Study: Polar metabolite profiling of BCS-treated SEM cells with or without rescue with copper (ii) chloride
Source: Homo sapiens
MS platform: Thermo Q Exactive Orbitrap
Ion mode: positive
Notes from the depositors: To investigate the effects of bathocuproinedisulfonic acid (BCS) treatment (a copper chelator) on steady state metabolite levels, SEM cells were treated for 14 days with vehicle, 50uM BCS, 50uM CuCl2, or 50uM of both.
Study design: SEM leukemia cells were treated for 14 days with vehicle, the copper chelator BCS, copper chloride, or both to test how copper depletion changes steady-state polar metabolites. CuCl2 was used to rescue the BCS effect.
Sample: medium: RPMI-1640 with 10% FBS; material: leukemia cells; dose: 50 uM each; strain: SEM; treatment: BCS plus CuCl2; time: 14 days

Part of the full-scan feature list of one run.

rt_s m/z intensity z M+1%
289 168.123 1.0e5 - -
289 414.091 1.0e5 - -
289 354.119 9.4e4 - -
289 117.070 7.3e4 - -
289 174.076 7.2e4 - -
289 159.185 6.6e4 - -
289 90.329 6.0e4 - -
289 171.102 6.0e4 - -
289 175.123 5.3e4 - -
291 414.049 2.8e5 - -
291 414.099 1.2e5 - -
291 326.105 9.9e4 - -
291 211.096 7.9e4 - -
291 188.129 6.8e4 - -
291 312.125 6.6e4 - -
292 193.083 1.3e5 - -
292 229.154 1.1e5 - -
292 419.110 9.3e4 - -
292 274.274 7.6e4 - -
292 245.194 6.6e4 - -
292 108.044 5.9e4 - -
294 409.944 2.2e5 - -
294 418.126 1.9e5 - -
294 362.972 1.2e5 - -
294 380.983 1.1e5 - -
294 452.322 1.1e5 - -
294 174.112 7.5e4 - -
294 122.006 7.4e4 - -
294 226.159 6.5e4 - -
294 127.112 5.6e4 - -
295 187.180 5.7e5 1 13
295 201.087 4.7e5 - -
295 103.751 9.9e4 - -
295 243.097 9.7e4 - -
295 116.143 8.4e4 - -
295 233.174 7.1e4 - -
297 413.959 4.7e5 - -
297 139.075 9.2e4 - -
297 144.065 8.3e4 - -
297 193.002 7.7e4 - -
297 871.936 6.7e4 - -
297 227.139 5.1e4 - -
298 413.022 8.8e4 - -
298 170.081 6.9e4 - -
298 170.007 5.3e4 - -
300 158.117 8.7e4 - -
300 290.269 8.1e4 - -
300 168.065 8.0e4 - -
300 185.044 6.3e4 - -
300 165.996 6.1e4 - -
300 202.493 6.0e4 - -
301 83.060 2.1e5 - -
301 397.980 1.4e5 - -
301 403.004 1.1e5 - -
301 132.065 1.1e5 - -
301 870.940 9.9e4 - -
301 91.054 9.7e4 - -
301 150.001 7.8e4 - -
301 137.096 7.6e4 - -
301 219.174 7.2e4 - -
301 234.149 7.0e4 - -
301 178.986 7.0e4 - -
301 208.169 5.8e4 - -
302 353.116 2.9e5 - -
302 183.076 1.1e5 - -
302 248.160 9.7e4 - -
302 231.097 7.5e4 - -
302 90.329 7.1e4 - -
302 192.138 6.2e4 - -
304 228.232 7.9e4 - -
304 178.122 7.9e4 - -
305 114.073 1.3e5 - -
305 409.938 1.2e5 - -
305 311.179 7.5e4 - -
305 484.254 5.7e4 - -
307 176.121 1.8e5 - -
307 381.992 9.2e4 - -
307 681.475 7.1e4 - -
308 118.065 3.3e5 - -
308 562.055 2.8e5 - -
308 176.106 2.2e5 - -
308 187.108 1.3e5 - -
308 382.999 1.2e5 - -
310 131.049 1.7e5 - -
310 178.118 1.6e5 - -
310 103.054 1.3e5 - -
310 199.116 1.2e5 - -
310 222.122 8.2e4 - -
311 202.071 6.3e5 - -
311 111.081 5.8e5 - -
311 417.996 5.6e5 - -
311 158.090 3.7e5 - -
311 140.079 3.1e5 - -
311 415.971 2.0e5 - -
311 169.084 1.6e5 - -
311 217.140 1.5e5 - -
311 442.036 1.2e5 - -
311 140.016 1.1e5 - -
311 240.142 8.9e4 - -
311 152.107 8.1e4 - -
311 316.176 8.0e4 - -
311 77.038 7.7e4 - -
311 185.092 7.4e4 - -
311 156.102 7.3e4 - -
311 239.128 6.3e4 - -
311 167.084 5.4e4 - -
313 572.082 3.7e5 - -
313 142.050 1.3e5 - -
313 128.107 1.2e5 - -
313 188.092 9.4e4 - -
313 127.098 8.7e4 - -
313 168.138 7.5e4 - -
313 168.090 7.4e4 - -
313 163.148 7.4e4 - -
313 103.999 6.0e4 - -
314 124.085 2.8e5 - -
314 175.116 1.1e5 - -
314 279.093 1.0e5 - -
314 413.910 1.0e5 - -
314 179.064 5.8e4 - -
316 409.949 1.9e5 - -
316 418.120 1.8e5 - -
316 174.107 7.7e4 - -
316 87.044 6.1e4 - -
317 167.034 9.4e4 - -
318 392.983 1.2e5 - -
318 280.162 8.7e4 - -
318 280.100 8.4e4 - -
318 338.341 8.1e4 - -
318 90.330 7.7e4 - -
318 136.062 6.3e4 - -
318 328.009 5.7e4 - -
318 98.984 5.6e4 - -
318 90.055 5.6e4 - -
320 414.984 3.4e5 - -
320 415.978 1.6e5 - -
320 368.009 9.2e4 - -
320 818.927 7.6e4 - -
321 143.107 7.7e4 - -
321 125.096 7.5e4 - -
321 238.090 7.4e4 - -
321 253.154 7.0e4 - -
323 414.978 3.2e5 - -
323 664.454 1.2e5 - -
323 459.974 8.0e4 - -
323 95.060 6.3e4 - -
323 197.044 6.0e4 - -
323 103.625 5.1e4 - -
324 418.008 5.2e5 - -
324 90.108 4.5e5 - -
324 144.102 2.5e5 - -
324 111.055 1.6e5 - -
324 90.218 1.6e5 - -
324 153.042 1.4e5 - -
324 155.081 1.3e5 - -
324 213.123 8.8e4 - -
324 299.072 6.9e4 - -
324 89.060 6.9e4 - -
324 123.117 6.1e4 - -
326 90.219 1.0e5 - -
326 410.993 9.8e4 - -
326 202.493 6.0e4 - -
327 810.003 3.9e5 - -
327 414.058 2.5e5 - -
329 810.034 2.6e5 - -
329 138.115 2.4e5 - -
329 203.103 6.3e4 - -
330 83.060 2.8e5 - -
330 381.992 1.1e5 - -
330 398.009 1.0e5 - -
330 90.217 9.4e4 - -
330 311.179 6.6e4 - -
332 234.145 1.6e5 - -
332 151.112 9.2e4 - -
332 130.123 5.0e4 - -
333 103.500 4.0e5 - -
333 327.077 1.0e5 - -
334 413.951 2.7e5 - -
334 192.087 2.0e5 - -
334 123.055 6.8e4 - -
336 396.978 5.5e5 - -
336 121.028 7.7e4 - -
336 102.091 6.5e4 - -
337 140.107 1.7e5 - -
337 132.106 1.4e5 - -
337 413.021 9.6e4 - -
337 401.986 9.0e4 - -
339 76.076 6.1e4 - -
339 91.107 5.4e4 - -
340 392.983 1.5e5 - -
340 212.100 9.4e4 - -
340 320.999 5.3e4 - -
342 397.980 1.2e5 - -
342 89.060 9.6e4 - -
343 409.941 2.3e5 - -
343 418.128 2.2e5 - -
343 428.020 1.7e5 - -
343 414.228 1.3e5 - -
343 125.096 7.2e4 - -
345 535.090 4.5e5 - -
345 814.970 2.3e5 1 38
345 350.985 2.2e5 - -
345 382.999 1.6e5 - -
345 172.169 6.2e4 - -
345 252.997 6.1e4 - -
346 309.126 2.0e5 - -
346 413.780 1.5e5 - -
348 199.983 3.6e5 - -
348 403.003 2.8e5 - -
348 141.066 2.6e5 - -
348 144.065 1.4e5 - -
348 870.940 9.4e4 - -
348 228.232 7.1e4 - -
348 214.071 6.5e4 - -
349 350.001 2.3e5 - -
349 569.171 1.3e5 - -
349 193.159 9.4e4 - -
349 168.065 8.6e4 - -
349 155.081 8.0e4 - -
351 118.082 2.8e5 - -
351 227.055 2.1e5 - -
351 631.798 2.1e5 - -
351 672.827 1.9e5 - -
351 106.086 1.6e5 - -
351 140.016 1.2e5 - -
351 393.289 1.2e5 - -
351 493.979 8.7e4 - -
351 301.048 8.3e4 - -
351 127.050 7.5e4 - -
351 112.050 5.5e4 - -
352 280.102 2.9e5 - -
352 348.993 2.3e5 - -
352 153.042 2.1e5 - -
352 346.978 1.9e5 - -
352 178.050 1.7e5 - -
352 353.005 1.5e5 - -
352 378.101 1.3e5 - -
352 209.154 1.3e5 - -
352 290.269 1.1e5 - -
352 154.050 9.1e4 - -
352 350.156 7.9e4 - -
352 137.023 7.5e4 - -
352 161.107 6.8e4 - -
352 181.122 5.2e4 - -
353 352.017 4.6e5 1 18
353 185.044 2.0e5 - -
353 382.015 1.2e5 - -
353 150.001 1.1e5 - -
353 253.154 1.0e5 - -
353 119.092 9.7e4 - -
353 484.253 8.7e4 - -
353 419.112 8.4e4 - -
353 81.045 8.1e4 - -
353 200.055 7.9e4 - -
353 191.027 5.9e4 - -
353 778.964 5.7e4 - -
355 118.090 4.4e5 - -
355 209.092 2.4e5 - -
355 680.473 2.4e5 1 53
355 383.216 1.7e5 - -
355 786.593 1.2e5 - -
355 761.580 1.0e5 - -
355 192.066 9.1e4 - -
355 257.149 8.5e4 - -
355 230.066 8.1e4 - -
355 327.077 6.6e4 - -
355 165.996 6.4e4 - -
355 175.123 6.1e4 - -
356 319.019 4.6e5 - -
356 243.050 3.6e5 - -
356 788.610 2.7e5 - -
356 263.076 2.2e5 - -
356 132.096 2.0e5 - -
356 400.242 1.2e5 - -
356 313.175 1.1e5 - -
356 188.128 9.8e4 - -
356 293.041 9.0e4 - -
356 94.065 8.1e4 - -
356 122.006 7.5e4 - -
356 132.066 6.3e4 - -
358 173.044 3.8e5 - -
358 155.034 3.7e5 - -
358 223.060 1.8e5 - -
358 421.959 1.4e5 - -
358 396.197 1.2e5 - -
358 595.955 1.0e5 - -
358 136.076 1.0e5 - -
358 168.090 9.8e4 - -
358 188.092 9.6e4 - -
358 180.102 6.7e4 - -
358 169.134 6.6e4 - -
358 338.018 6.5e4 - -
358 138.055 6.4e4 - -
358 235.154 6.4e4 - -
359 239.139 5.6e5 1 18
359 232.081 5.5e5 - -
359 119.083 3.5e5 - -
359 182.190 2.0e5 - -
359 231.097 1.5e5 - -
359 664.454 1.4e5 - -
359 116.143 8.1e4 - -
359 219.174 7.7e4 - -
359 117.070 7.3e4 - -
359 161.096 5.7e4 - -
361 310.110 2.5e5 - -
361 502.243 1.9e5 - -
361 127.073 1.7e5 - -
361 789.613 1.6e5 - -
361 174.076 1.4e5 - -
361 448.232 1.3e5 - -
361 200.165 1.2e5 - -
361 254.084 1.1e5 - -
361 227.139 1.1e5 - -
361 217.082 1.0e5 - -
361 459.974 9.7e4 - -
361 151.112 9.6e4 - -
361 137.096 9.2e4 - -
361 381.170 8.7e4 - -
361 434.333 8.6e4 - -
361 320.023 8.5e4 - -
361 363.026 8.3e4 - -
361 141.091 8.2e4 - -
361 177.054 8.1e4 - -
361 336.325 7.7e4 - -
361 187.060 7.4e4 - -
361 279.093 7.4e4 - -
361 90.546 7.1e4 - -
361 136.062 6.9e4 - -
361 175.148 6.6e4 - -
361 121.086 6.3e4 - -
361 537.192 6.1e4 - -
361 169.019 5.6e4 - -
361 102.091 5.4e4 - -
362 347.152 2.1e5 - -
362 90.547 2.0e5 - -
362 133.099 1.7e5 - -
362 245.065 1.4e5 - -
362 115.075 1.1e5 - -
362 198.149 1.1e5 - -
362 732.998 1.1e5 - -
362 286.097 9.2e4 - -
362 168.069 9.0e4 - -
362 73.065 8.4e4 - -
362 282.115 8.3e4 - -
362 403.117 8.1e4 - -
362 311.179 8.0e4 - -
362 252.105 8.0e4 - -
362 90.659 6.7e4 - -
362 191.143 6.6e4 - -
362 426.022 6.0e4 - -
362 252.159 5.8e4 - -
362 272.185 5.8e4 - -
362 226.159 5.8e4 - -
362 213.094 5.7e4 - -
362 356.166 5.6e4 - -
362 195.138 5.5e4 - -
364 162.076 5.1e5 - -
364 219.057 2.0e5 - -
364 374.143 1.7e5 - -
364 74.087 1.4e5 - -
364 276.195 1.2e5 - -
364 452.321 1.0e5 - -
364 329.153 9.0e4 - -
364 271.095 8.7e4 - -
364 362.156 8.4e4 - -
364 212.106 7.8e4 - -
364 401.186 6.5e4 - -
364 98.984 6.1e4 - -
364 201.123 5.6e4 - -
364 330.336 5.4e4 - -
365 91.107 2.2e5 - -
365 138.122 1.7e5 - -
365 173.128 1.6e5 - -
365 80.049 1.0e5 - -
365 394.169 1.0e5 - -
365 216.196 8.9e4 - -
365 326.105 7.7e4 - -
365 198.112 7.5e4 - -
365 137.112 6.7e4 - -
365 186.149 6.5e4 - -
365 537.166 6.1e4 - -
367 132.097 2.7e5 - -
367 219.097 1.7e5 - -
367 132.109 1.1e5 - -
367 180.146 1.1e5 - -
367 560.043 1.0e5 - -
367 208.169 9.3e4 - -
367 123.117 6.8e4 - -
367 831.905 6.4e4 - -
368 353.166 4.3e5 - -
368 124.087 2.1e5 - -
368 194.085 1.6e5 - -
368 418.948 1.1e5 - -
368 381.160 8.8e4 - -
368 123.092 7.7e4 - -
368 274.274 7.0e4 - -
368 230.175 5.9e4 - -
370 139.125 1.6e5 - -
370 837.909 1.6e5 - -
370 133.072 1.2e5 - -
